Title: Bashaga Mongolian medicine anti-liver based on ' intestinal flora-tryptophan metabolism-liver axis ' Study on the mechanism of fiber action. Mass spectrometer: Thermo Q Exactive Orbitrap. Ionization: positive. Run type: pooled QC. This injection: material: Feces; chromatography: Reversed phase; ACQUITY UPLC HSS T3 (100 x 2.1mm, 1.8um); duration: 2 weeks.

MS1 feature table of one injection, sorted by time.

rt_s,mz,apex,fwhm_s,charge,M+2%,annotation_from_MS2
614,183.010,3.7e6,62,-,-,
614,309.243,2.9e6,6,-,-,
616,110.021,5.8e7,53,-,-,
616,110.522,5.1e6,47,-,-,
616,109.023,3.5e6,17,1,13,
616,338.342,2.7e6,15,1,-,C22H44NO+
618,113.964,4.9e6,49,-,-,
618,313.274,4.5e6,6,-,-,C19H37O3+
620,423.362,4.8e7,9,1,6,
620,154.990,2.5e7,49,1,-,
620,567.405,1.3e7,9,1,-,
620,131.534,1.3e7,23,-,-,
620,441.373,1.1e7,9,1,-,
620,132.531,5.2e6,56,-,-,
620,405.352,3.9e6,9,1,-,
620,448.295,3.6e6,13,1,-,
620,409.310,3.0e6,9,1,-,
620,426.313,2.8e6,9,1,91,
620,217.195,2.3e6,9,-,-,
622,311.258,4.5e6,8,-,-,
622,305.248,3.3e6,6,-,-,
622,333.240,2.7e6,15,1,-,C19H34NaO3+
624,310.679,4.3e6,8,-,-,
624,311.679,4.3e6,6,2,-,
624,443.352,3.9e6,13,1,-,
624,425.342,3.4e6,13,1,-,
626,481.366,3.4e6,23,-,-,
629,141.984,1.4e7,38,-,-,
629,124.087,1.1e7,9,1,-,C6H10N3+
629,453.334,2.5e6,26,1,-,
631,411.362,1.1e7,9,1,-,C29H47O+
631,393.352,5.0e6,9,1,-,
631,169.978,4.9e6,56,-,-,
631,455.350,3.0e6,9,-,-,
631,282.279,2.9e6,9,-,-,
633,337.167,8.0e6,9,1,42,
633,182.985,7.3e6,47,1,85,
633,416.365,4.7e6,24,1,-,
633,256.264,4.1e6,9,-,-,C16H34NO+
633,527.356,3.3e6,6,-,-,
633,138.996,2.4e6,45,-,-,
635,357.300,2.3e7,9,1,-,
635,339.290,2.3e7,9,1,-,
635,265.253,1.5e7,9,1,-,C18H34O2 [M+H-H2O]+
635,247.242,2.3e6,6,-,-,C18H31+
637,499.340,9.5e6,9,1,-,
637,311.258,7.7e6,8,1,-,
637,279.232,4.3e6,8,1,-,C18H31O2+
639,497.360,3.8e6,9,1,-,
639,501.298,3.4e6,6,-,-,
639,459.347,3.3e6,9,1,-,C29H47O4+
641,270.279,7.1e6,9,-,-,
641,621.470,4.8e6,7,1,-,
641,477.359,4.5e6,9,2,-,
641,483.366,4.2e6,9,-,-,
641,109.023,3.2e6,30,-,-,
641,369.298,2.7e6,7,-,-,
641,479.837,2.6e6,7,2,-,
644,455.346,2.8e6,13,2,-,
644,457.823,2.7e6,6,2,-,
646,461.363,2.5e6,6,-,-,
648,297.279,1.0e8,9,1,2,
648,336.290,4.3e7,9,1,-,C21H38NO2+
648,265.253,2.4e7,9,1,-,C18H34O2 [M+H-H2O]+
648,247.242,8.0e6,9,1,-,C18H31+
648,848.630,5.1e6,9,1,-,C42H90NO15+
648,283.263,4.5e6,9,-,-,
648,315.290,3.5e6,6,-,-,C19H39O3+
648,853.585,2.6e6,9,1,-,
650,804.604,7.5e6,9,1,-,
650,205.017,5.7e6,58,-,-,
650,809.559,2.6e6,9,-,-,
652,760.578,1.1e7,9,1,12,
652,765.533,3.2e6,9,1,9,
652,483.382,3.1e6,9,1,-,
654,716.551,1.7e7,9,1,10,
654,591.460,1.3e7,9,1,7,
654,569.478,8.0e6,6,1,-,
654,721.507,5.0e6,6,1,-,
654,413.342,3.8e6,6,1,-,
654,398.305,2.8e6,6,-,-,
656,672.525,1.7e7,9,1,8,
656,124.087,1.2e7,9,-,-,C6H10N3+
656,677.481,4.1e6,6,1,-,
659,628.499,1.3e7,11,1,8,
659,273.258,4.6e6,6,-,-,C20H33+
661,313.274,8.2e6,8,1,16,
661,335.256,7.3e6,8,-,-,
661,299.258,3.5e6,8,-,-,C18H35O3+
661,633.453,2.6e6,11,1,-,
663,584.473,1.0e7,8,1,-,
663,589.428,3.4e6,8,-,-,
665,411.362,1.1e8,11,1,4,C29H47O+
665,328.321,2.7e7,8,1,-,
665,393.352,2.0e7,11,1,-,
665,540.448,7.6e6,8,1,-,C28H62NO8+
665,217.195,5.6e6,11,1,-,C16H25+
665,189.164,5.1e6,11,1,-,C14H21+
665,545.403,2.8e6,8,-,-,
665,193.159,2.7e6,11,-,-,C13H21O+
665,481.366,2.7e6,25,-,-,
665,177.164,2.7e6,11,-,-,
665,203.180,2.4e6,13,-,-,
667,615.460,6.1e6,8,1,-,
667,496.421,5.1e6,8,1,-,
667,613.444,4.7e6,28,1,-,
667,457.350,3.5e6,11,-,-,
667,452.395,3.1e6,6,-,-,
667,501.376,2.9e6,8,-,-,
669,468.321,1.5e7,8,1,6,
669,446.339,6.9e6,6,1,-,
669,483.309,5.2e6,8,-,-,
669,284.295,4.1e6,8,-,-,
669,645.470,3.0e6,34,1,-,
671,308.295,9.8e6,8,-,-,
673,485.360,1.2e7,6,1,-,
677,124.087,2.1e7,9,1,-,C6H10N3+
677,111.021,1.9e7,11,-,-,
677,362.306,3.6e6,9,-,-,C23H40NO2+
677,123.079,2.6e6,9,-,-,
682,403.357,5.0e6,9,1,-,C27H47O2+
682,445.368,4.1e6,13,1,-,C29H49O3+
682,421.368,3.2e6,6,-,-,
684,409.347,5.0e7,9,1,-,C29H45O+
684,427.357,4.7e7,9,1,4,C29H47O2+
684,406.329,9.9e6,11,1,4,
684,338.342,4.9e6,15,1,-,C22H43NO [M+H]+
684,378.337,4.7e6,6,-,-,C24H44NO2+
684,245.190,4.0e6,9,-,-,C17H25O+
686,340.285,2.5e6,6,1,-,
692,616.463,2.6e6,11,-,-,
697,124.087,1.6e7,9,-,-,C6H10N3+
697,284.295,2.4e6,9,-,-,
699,293.248,4.7e6,6,1,-,
699,617.475,3.9e6,6,1,-,
699,279.232,3.0e6,11,1,-,C18H31O2+
701,459.347,1.8e7,6,1,-,C29H47O4+
705,110.021,1.2e7,17,-,-,
708,111.021,2.0e7,26,-,-,
708,425.378,4.1e6,9,1,-,C30H49O+
710,433.285,5.7e7,6,1,-,
710,432.278,1.5e7,6,-,-,
710,417.254,8.4e6,6,1,-,
710,432.360,3.2e6,8,1,-,
712,409.347,7.0e6,11,1,-,C29H45O+
712,427.357,3.1e6,11,1,-,
714,131.534,6.0e6,13,-,-,
718,124.087,8.6e7,9,-,-,
718,284.295,6.5e7,9,1,-,
718,111.021,2.9e7,11,-,-,
718,123.079,1.6e7,9,1,-,
718,407.368,5.5e6,11,1,-,C30H47+
718,465.371,3.8e6,6,1,-,
718,411.362,3.5e6,9,1,-,
718,425.342,2.6e6,6,-,-,C29H45O2+
720,110.021,9.7e6,22,-,-,
727,371.367,3.2e6,21,1,-,C27H47+
729,310.311,4.5e6,9,1,-,
731,447.287,2.6e6,6,1,-,
731,425.305,2.4e6,6,1,-,
733,131.534,8.8e6,19,-,-,
735,201.976,2.8e6,45,-,-,
735,102.092,2.5e6,51,-,-,C5H12NO+
738,124.087,7.4e7,9,1,-,C6H10N3+
738,123.079,1.4e7,9,-,-,
742,463.355,4.3e6,8,1,-,
742,352.285,3.0e6,11,-,-,C21H38NO3+
742,295.263,3.0e6,6,1,-,
742,584.422,3.0e6,8,-,-,
748,124.087,6.6e7,6,1,-,
748,111.021,3.3e7,45,1,-,
748,123.079,1.3e7,6,1,-,
748,112.018,1.2e7,43,-,-,
748,605.475,1.2e7,9,1,7,
748,427.357,1.0e7,9,1,-,
748,583.493,7.2e6,9,1,-,
748,446.374,6.0e6,17,1,6,
748,326.342,4.9e6,9,1,-,
748,468.358,3.6e6,9,1,-,
748,132.531,3.6e6,68,-,-,
748,165.091,2.4e6,9,-,-,
750,131.534,8.6e6,21,-,-,
757,124.087,6.5e7,9,1,-,C6H10N3+
757,123.079,1.2e7,9,-,-,
757,445.368,1.0e7,17,-,-,C29H49O3+
757,310.311,4.9e6,9,-,-,
759,381.352,2.7e6,13,1,-,
765,393.298,4.4e6,9,1,-,
765,415.357,3.1e6,11,1,-,C28H47O2+
765,437.339,2.9e6,9,1,-,
767,123.079,7.8e6,9,-,-,
772,425.378,2.8e6,9,1,-,C30H49O+
774,568.427,1.1e7,9,1,-,
774,567.420,5.8e6,9,-,-,
774,584.422,2.8e6,11,-,-,
